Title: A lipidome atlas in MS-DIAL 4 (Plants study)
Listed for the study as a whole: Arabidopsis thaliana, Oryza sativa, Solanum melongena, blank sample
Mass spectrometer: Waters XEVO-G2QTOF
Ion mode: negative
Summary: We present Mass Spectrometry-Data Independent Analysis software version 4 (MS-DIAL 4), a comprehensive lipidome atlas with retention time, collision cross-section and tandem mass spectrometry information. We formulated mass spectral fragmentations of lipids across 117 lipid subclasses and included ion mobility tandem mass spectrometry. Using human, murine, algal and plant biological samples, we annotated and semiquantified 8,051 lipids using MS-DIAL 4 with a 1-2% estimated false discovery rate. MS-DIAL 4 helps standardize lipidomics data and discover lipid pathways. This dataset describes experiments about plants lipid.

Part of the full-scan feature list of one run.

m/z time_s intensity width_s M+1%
221.842 3 8.6e2 4 -
221.843 11 8.7e2 9 -
206.973 12 7.7e2 6 -
341.110 15 1.2e4 6 12
387.115 15 5.3e3 6 16
563.139 15 2.8e3 7 23
687.190 15 2.2e3 6 33
781.221 15 2.2e3 7 39
769.197 15 1.8e3 7 40
739.186 15 1.4e3 8 43
179.057 15 1.3e3 5 -
471.078 15 1.2e3 2 27
755.181 15 8.7e2 9 36
579.142 15 7.6e2 9 -
491.119 16 1.1e4 7 28
823.229 16 6.4e3 6 38
861.247 16 3.3e3 8 42
447.091 16 1.6e3 9 -
733.198 16 1.5e3 7 -
433.210 16 7.7e2 7 -
173.009 17 8.2e3 6 -
142.999 17 3.1e3 6 -
153.020 17 3.1e3 6 -
112.988 17 2.6e3 7 -
526.144 17 1.7e3 9 -
219.053 17 1.3e3 7 -
447.096 17 1.2e3 8 -
129.019 17 1.0e3 6 -
137.025 19 2.6e3 6 -
377.085 19 1.8e3 7 -
329.067 21 3.3e4 8 22
176.843 21 1.7e3 47 -
855.216 21 1.1e3 6 37
392.061 21 8.2e2 5 -
659.140 21 8.0e2 6 -
495.128 21 7.3e2 9 -
158.976 22 1.4e3 7 -
100.934 22 1.6e3 8 -
299.055 23 1.2e3 8 -
180.840 23 1.2e3 22 -
